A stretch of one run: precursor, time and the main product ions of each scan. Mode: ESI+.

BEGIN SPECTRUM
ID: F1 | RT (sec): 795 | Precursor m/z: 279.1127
95.088 / 5
113.097 / 7
145.066 / 13
147.111 / 6
159.078 / 7
161.059 / 5
173.060 / 6
173.086 / 5
187.072 / 10
188.083 / 80
189.059 / 19
189.084 / 20
190.096 / 7
198.100 / 7
201.047 / 4
202.101 / 7
203.061 / 7
203.100 / 5
204.081 / 100
205.079 / 16
216.067 / 5
218.092 / 5
219.102 / 78
220.108 / 9
231.102 / 58
232.105 / 9
END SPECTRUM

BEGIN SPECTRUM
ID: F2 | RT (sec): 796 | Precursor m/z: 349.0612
135.045 / 9
147.071 / 5
149.024 / 5
171.048 / 6
175.162 / 5
178.066 / 5
198.109 / 5
233.059 / 13
261.061 / 9
263.072 / 29
264.075 / 7
289.063 / 7
291.065 / 100
292.065 / 25
303.065 / 9
319.061 / 24
320.065 / 8
321.078 / 14
331.060 / 41
332.078 / 10
END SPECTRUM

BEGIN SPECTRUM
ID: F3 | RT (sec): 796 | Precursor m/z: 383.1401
135.042 / 100
136.054 / 8
137.059 / 18
149.027 / 15
165.054 / 14
167.069 / 13
173.062 / 10
179.036 / 10
181.086 / 23
185.053 / 7
202.097 / 9
203.095 / 7
231.098 / 18
232.101 / 8
233.114 / 9
261.109 / 15
262.117 / 7
291.099 / 7
322.119 / 24
323.118 / 7
333.112 / 12
334.125 / 24
335.094 / 8
335.137 / 10
338.117 / 29
339.111 / 9
353.140 / 15
365.137 / 13
END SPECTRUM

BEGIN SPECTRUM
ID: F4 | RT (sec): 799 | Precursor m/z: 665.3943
69.069 / 3
111.118 / 3
125.137 / 4
145.064 / 6
159.078 / 5
177.055 / 11
189.054 / 48
190.056 / 6
191.070 / 32
203.069 / 47
204.074 / 9
205.085 / 10
215.145 / 2
217.091 / 6
219.105 / 3
231.098 / 12
233.108 / 2
235.093 / 3
245.117 / 14
259.132 / 26
260.140 / 4
271.207 / 4
273.147 / 3
297.183 / 7
315.195 / 100
316.197 / 22
333.206 / 26
334.212 / 5
END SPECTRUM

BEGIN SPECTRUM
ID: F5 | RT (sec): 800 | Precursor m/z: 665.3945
69.070 / 3
125.137 / 3
145.065 / 4
159.082 / 3
177.055 / 10
189.055 / 48
190.059 / 6
191.070 / 30
192.074 / 3
203.070 / 53
204.075 / 5
205.087 / 10
217.088 / 5
219.095 / 4
221.078 / 3
231.101 / 8
232.105 / 2
245.115 / 13
246.113 / 2
259.132 / 22
260.137 / 4
271.202 / 4
297.188 / 7
315.195 / 100
316.199 / 16
333.203 / 29
334.206 / 5
611.378 / 2
END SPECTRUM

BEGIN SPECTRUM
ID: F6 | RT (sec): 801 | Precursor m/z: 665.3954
71.085 / 2
111.118 / 3
125.134 / 6
145.063 / 6
159.082 / 3
177.056 / 9
189.054 / 54
190.059 / 5
191.069 / 41
192.076 / 4
203.070 / 57
204.075 / 7
205.086 / 17
206.088 / 3
217.085 / 8
219.100 / 5
231.101 / 11
245.118 / 13
246.121 / 2
259.131 / 22
260.135 / 7
271.205 / 3
273.164 / 3
297.182 / 6
315.196 / 100
316.198 / 19
333.205 / 32
334.207 / 10
END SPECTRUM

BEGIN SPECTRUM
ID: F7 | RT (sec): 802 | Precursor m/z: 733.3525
135.044 / 11
173.058 / 25
181.085 / 11
185.059 / 4
187.077 / 3
197.081 / 3
203.071 / 43
204.074 / 4
215.071 / 8
219.102 / 17
220.105 / 4
231.099 / 4
233.081 / 89
234.087 / 9
249.112 / 16
261.115 / 5
279.121 / 100
280.126 / 16
312.105 / 3
353.133 / 10
354.143 / 3
365.139 / 6
383.149 / 79
383.306 / 4
384.150 / 20
385.145 / 4
401.159 / 29
402.163 / 11
END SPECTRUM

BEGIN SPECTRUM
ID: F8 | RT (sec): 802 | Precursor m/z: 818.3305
135.044 / 5
152.033 / 2
169.083 / 5
173.061 / 7
181.087 / 2
203.070 / 8
204.103 / 2
215.066 / 3
219.102 / 3
233.080 / 52
234.083 / 8
249.111 / 4
279.121 / 49
280.121 / 8
312.087 / 2
315.190 / 2
353.146 / 4
365.143 / 3
383.148 / 31
384.153 / 6
401.157 / 100
402.166 / 20
403.173 / 3
413.144 / 2
418.178 / 3
418.220 / 2
419.202 / 2
815.760 / 2
END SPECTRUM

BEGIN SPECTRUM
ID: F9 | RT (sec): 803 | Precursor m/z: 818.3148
135.043 / 7
169.085 / 2
173.058 / 5
181.091 / 2
203.070 / 13
204.065 / 3
204.111 / 2
215.069 / 2
219.103 / 8
232.145 / 2
233.080 / 48
234.078 / 6
249.112 / 2
279.122 / 53
280.125 / 7
331.198 / 2
353.144 / 2
365.135 / 2
373.261 / 2
383.149 / 32
384.148 / 8
385.160 / 2
401.161 / 100
402.160 / 25
403.167 / 5
418.185 / 2
624.680 / 2
633.896 / 2
END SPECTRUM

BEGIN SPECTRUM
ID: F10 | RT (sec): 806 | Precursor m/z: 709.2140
135.044 / 37
149.023 / 5
173.058 / 58
174.060 / 8
185.058 / 9
203.070 / 53
204.072 / 13
215.067 / 4
233.082 / 100
234.086 / 19
235.084 / 4
267.063 / 6
307.097 / 10
319.108 / 15
337.107 / 28
338.105 / 13
339.119 / 4
339.176 / 4
369.100 / 5
376.293 / 5
END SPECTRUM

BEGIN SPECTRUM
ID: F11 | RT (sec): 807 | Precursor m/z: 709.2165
135.044 / 27
136.047 / 7
145.069 / 4
149.099 / 3
151.044 / 5
173.060 / 61
174.060 / 9
185.060 / 17
187.077 / 11
188.078 / 3
203.071 / 61
204.075 / 9
205.085 / 3
215.072 / 6
233.080 / 100
234.084 / 18
235.079 / 4
267.064 / 5
277.087 / 3
289.081 / 4
307.102 / 13
319.090 / 7
319.131 / 5
320.101 / 3
325.108 / 3
337.104 / 22
338.108 / 10
339.130 / 3
END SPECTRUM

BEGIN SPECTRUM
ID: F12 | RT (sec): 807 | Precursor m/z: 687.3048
135.044 / 31
145.061 / 5
151.034 / 7
173.062 / 48
174.067 / 10
185.053 / 9
187.071 / 9
189.052 / 10
190.061 / 5
203.071 / 59
204.075 / 11
233.082 / 100
234.084 / 10
245.110 / 6
246.120 / 5
259.129 / 5
307.115 / 7
315.189 / 14
319.097 / 5
333.200 / 7
337.110 / 24
338.105 / 11
END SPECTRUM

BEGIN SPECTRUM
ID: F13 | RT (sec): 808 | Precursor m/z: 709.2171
135.043 / 31
136.047 / 2
145.072 / 3
151.039 / 5
161.060 / 2
173.061 / 56
174.064 / 4
185.061 / 10
187.078 / 6
188.081 / 1
203.070 / 60
204.076 / 8
205.082 / 2
215.071 / 5
233.082 / 100
234.086 / 12
266.064 / 1
267.066 / 5
289.087 / 3
307.088 / 8
308.097 / 1
319.098 / 7
320.101 / 1
325.110 / 1
337.107 / 24
338.118 / 8
339.108 / 2
439.805 / 1
END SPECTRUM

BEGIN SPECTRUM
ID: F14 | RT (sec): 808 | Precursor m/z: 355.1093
71.053 / 2
79.055 / 2
135.043 / 100
136.048 / 12
137.061 / 13
138.065 / 3
149.022 / 13
151.038 / 3
157.068 / 2
173.055 / 6
185.061 / 5
187.070 / 4
201.052 / 2
203.078 / 4
223.101 / 2
261.087 / 3
262.251 / 2
266.058 / 3
267.065 / 4
277.096 / 3
289.085 / 8
307.086 / 2
323.080 / 4
323.128 / 4
324.089 / 2
325.099 / 2
326.124 / 3
353.104 / 4
END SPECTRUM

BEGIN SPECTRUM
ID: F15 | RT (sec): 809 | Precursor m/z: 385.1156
131.050 / 7
135.045 / 100
137.058 / 22
143.057 / 9
149.024 / 26
151.039 / 11
161.059 / 8
165.058 / 33
166.056 / 15
167.074 / 20
173.056 / 30
174.064 / 7
175.068 / 7
181.078 / 8
187.076 / 7
189.056 / 10
203.067 / 21
215.072 / 7
233.105 / 8
245.094 / 7
295.083 / 10
296.069 / 11
308.111 / 10
319.095 / 7
338.108 / 7
349.103 / 7
353.129 / 11
355.107 / 15
END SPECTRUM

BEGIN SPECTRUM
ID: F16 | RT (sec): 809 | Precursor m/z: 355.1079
121.026 / 2
133.021 / 3
135.044 / 100
136.048 / 19
137.060 / 16
138.066 / 3
149.023 / 23
150.027 / 2
151.042 / 3
173.061 / 5
185.062 / 4
187.079 / 4
201.054 / 5
203.071 / 6
215.063 / 3
219.071 / 2
231.078 / 4
237.049 / 2
261.089 / 5
266.056 / 3
267.066 / 5
277.083 / 4
279.059 / 2
289.090 / 3
290.097 / 3
319.093 / 3
323.093 / 2
324.085 / 4
END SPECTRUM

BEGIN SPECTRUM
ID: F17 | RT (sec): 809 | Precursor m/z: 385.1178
131.046 / 8
135.043 / 100
136.044 / 11
137.058 / 14
145.063 / 6
149.027 / 26
159.049 / 8
161.057 / 12
165.053 / 37
167.066 / 11
173.062 / 25
179.036 / 9
185.061 / 5
187.077 / 8
201.057 / 6
202.067 / 5
203.082 / 15
204.073 / 5
215.072 / 9
216.071 / 6
218.092 / 6
247.068 / 5
260.236 / 6
291.091 / 5
296.067 / 8
307.095 / 11
319.124 / 5
337.118 / 5
END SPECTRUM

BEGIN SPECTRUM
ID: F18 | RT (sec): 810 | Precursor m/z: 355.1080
133.090 / 2
135.044 / 100
136.049 / 19
137.061 / 24
149.025 / 15
149.057 / 6
150.032 / 6
161.056 / 4
165.054 / 4
166.058 / 4
173.059 / 5
175.025 / 2
185.062 / 6
187.072 / 3
191.094 / 2
201.054 / 6
203.071 / 3
215.073 / 3
220.108 / 3
231.076 / 4
249.082 / 3
254.044 / 3
261.088 / 7
266.063 / 3
267.063 / 3
323.091 / 11
324.089 / 3
353.121 / 3
END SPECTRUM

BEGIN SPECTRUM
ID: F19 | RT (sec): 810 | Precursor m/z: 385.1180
135.044 / 100
136.047 / 12
137.058 / 18
143.049 / 7
145.064 / 6
149.025 / 22
159.043 / 8
161.060 / 14
165.056 / 19
167.069 / 7
173.062 / 26
174.063 / 8
179.034 / 11
185.061 / 7
187.086 / 6
189.054 / 7
201.072 / 5
203.070 / 29
204.071 / 6
215.069 / 12
217.089 / 5
247.084 / 5
296.066 / 19
307.090 / 7
310.066 / 6
319.098 / 6
337.098 / 6
355.124 / 6
END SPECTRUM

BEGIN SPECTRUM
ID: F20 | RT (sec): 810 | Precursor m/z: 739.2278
135.043 / 31
151.038 / 3
165.054 / 13
173.060 / 39
174.061 / 4
185.061 / 9
191.080 / 3
203.070 / 65
204.074 / 7
215.068 / 10
217.087 / 4
233.080 / 100
234.079 / 14
235.094 / 5
235.134 / 3
245.084 / 5
263.093 / 40
264.099 / 7
296.071 / 4
337.107 / 16
338.107 / 4
349.104 / 11
349.169 / 5
355.112 / 4
367.119 / 33
368.118 / 14
385.129 / 10
386.146 / 4
END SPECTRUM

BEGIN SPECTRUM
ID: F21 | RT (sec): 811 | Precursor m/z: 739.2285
135.044 / 22
145.065 / 3
154.082 / 3
165.055 / 8
173.060 / 42
174.061 / 4
185.059 / 9
187.073 / 8
191.073 / 4
203.071 / 56
204.076 / 6
215.074 / 8
217.090 / 3
233.082 / 100
234.085 / 21
235.087 / 3
263.092 / 47
264.098 / 8
296.067 / 5
319.094 / 5
337.109 / 15
338.111 / 3
349.107 / 13
350.108 / 5
367.118 / 43
368.126 / 7
385.126 / 12
385.203 / 3
END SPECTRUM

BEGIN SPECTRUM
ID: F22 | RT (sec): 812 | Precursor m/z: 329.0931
69.069 / 8
83.087 / 7
109.102 / 35
135.041 / 12
165.100 / 6
187.077 / 8
191.133 / 7
199.110 / 8
205.087 / 8
227.111 / 6
229.093 / 7
243.097 / 10
243.133 / 7
245.120 / 7
253.109 / 6
257.114 / 21
268.074 / 41
269.100 / 6
296.070 / 100
297.067 / 26
313.179 / 15
313.224 / 7
314.075 / 54
315.076 / 10
END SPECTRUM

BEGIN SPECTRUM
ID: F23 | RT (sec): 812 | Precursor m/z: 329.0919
93.065 / 6
95.048 / 6
109.100 / 22
133.062 / 6
199.108 / 5
223.120 / 6
225.123 / 8
227.136 / 6
229.091 / 8
239.115 / 5
240.085 / 5
241.084 / 5
241.205 / 6
243.095 / 12
245.118 / 11
255.140 / 6
261.108 / 5
268.074 / 55
269.073 / 5
273.108 / 6
281.092 / 5
285.073 / 6
296.067 / 100
297.071 / 28
298.081 / 6
313.182 / 25
314.079 / 72
315.075 / 16
END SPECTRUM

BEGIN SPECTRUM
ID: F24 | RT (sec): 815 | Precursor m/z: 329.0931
83.088 / 10
109.101 / 16
135.051 / 5
136.017 / 5
171.083 / 5
183.089 / 5
185.093 / 5
205.083 / 7
211.074 / 7
211.114 / 5
213.129 / 6
229.097 / 10
239.107 / 6
243.098 / 10
257.133 / 5
261.108 / 6
268.073 / 60
269.078 / 12
270.086 / 6
275.126 / 6
296.068 / 100
296.170 / 5
297.065 / 24
299.055 / 6
313.069 / 13
313.179 / 12
314.079 / 60
315.074 / 11
END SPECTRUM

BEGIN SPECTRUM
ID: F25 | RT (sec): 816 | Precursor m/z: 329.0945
81.068 / 7
83.082 / 9
95.086 / 7
109.102 / 27
137.025 / 6
157.068 / 7
175.066 / 6
187.074 / 7
199.080 / 8
205.089 / 13
228.075 / 6
229.083 / 22
239.114 / 6
243.099 / 7
253.142 / 7
261.118 / 7
267.171 / 13
268.073 / 68
269.068 / 16
275.135 / 7
277.168 / 9
296.069 / 100
297.071 / 21
313.061 / 16
313.175 / 25
314.077 / 85
314.168 / 8
315.081 / 15
END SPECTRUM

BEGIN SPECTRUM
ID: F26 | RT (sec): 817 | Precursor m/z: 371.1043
83.048 / 7
123.042 / 3
129.070 / 48
130.072 / 5
131.046 / 16
135.045 / 8
136.043 / 5
145.064 / 5
149.022 / 25
150.047 / 3
151.076 / 14
152.080 / 4
157.065 / 89
158.067 / 8
159.047 / 3
161.059 / 23
162.062 / 4
175.076 / 71
176.080 / 6
181.090 / 4
187.076 / 100
188.080 / 9
189.066 / 4
204.077 / 3
205.085 / 46
206.087 / 8
268.256 / 4
340.135 / 3
END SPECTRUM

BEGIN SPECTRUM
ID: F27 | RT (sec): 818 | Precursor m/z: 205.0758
103.053 / 16
115.055 / 8
117.071 / 8
121.100 / 5
127.065 / 7
128.062 / 32
129.069 / 100
130.070 / 11
131.049 / 14
145.065 / 9
147.043 / 6
157.064 / 58
158.066 / 7
159.042 / 6
161.094 / 5
187.082 / 20
END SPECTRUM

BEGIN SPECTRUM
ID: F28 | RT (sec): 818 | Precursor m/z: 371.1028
83.049 / 9
128.062 / 3
129.070 / 54
130.072 / 5
131.048 / 10
132.054 / 2
135.045 / 7
136.050 / 2
145.064 / 9
147.081 / 4
149.023 / 21
150.026 / 4
150.057 / 2
151.076 / 7
152.076 / 2
157.064 / 87
158.066 / 11
161.060 / 17
162.062 / 2
175.076 / 67
176.080 / 14
187.075 / 100
188.081 / 11
189.080 / 2
204.078 / 2
205.086 / 42
206.095 / 3
369.127 / 2
END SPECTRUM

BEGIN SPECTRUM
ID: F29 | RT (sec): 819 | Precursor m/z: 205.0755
91.055 / 2
103.055 / 15
115.054 / 3
116.061 / 3
117.068 / 6
118.066 / 2
127.051 / 7
128.062 / 36
129.069 / 100
130.077 / 8
131.050 / 8
133.071 / 2
145.064 / 6
155.063 / 7
157.064 / 45
158.069 / 4
159.046 / 4
160.067 / 2
163.090 / 2
172.050 / 2
175.071 / 4
187.075 / 11
END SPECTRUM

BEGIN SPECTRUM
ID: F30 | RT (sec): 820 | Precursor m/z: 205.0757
77.037 / 2
91.053 / 2
91.111 / 2
103.055 / 10
115.056 / 3
116.059 / 2
117.069 / 5
117.101 / 2
118.070 / 2
127.055 / 3
128.062 / 33
129.070 / 100
130.073 / 12
131.049 / 10
133.065 / 2
135.045 / 3
145.065 / 7
147.084 / 3
155.060 / 9
155.087 / 3
157.066 / 48
157.127 / 2
158.074 / 3
159.043 / 2
161.060 / 2
172.050 / 2
187.076 / 12
188.080 / 2
END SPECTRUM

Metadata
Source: Eremophila calorhabdos
MS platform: micrOTOF-Q II
Study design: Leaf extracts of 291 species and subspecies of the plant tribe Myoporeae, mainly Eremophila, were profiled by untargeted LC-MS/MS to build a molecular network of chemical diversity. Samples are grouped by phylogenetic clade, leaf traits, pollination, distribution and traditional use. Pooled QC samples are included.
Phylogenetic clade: h14
Setting: eremean
Material: leaf extract
Project: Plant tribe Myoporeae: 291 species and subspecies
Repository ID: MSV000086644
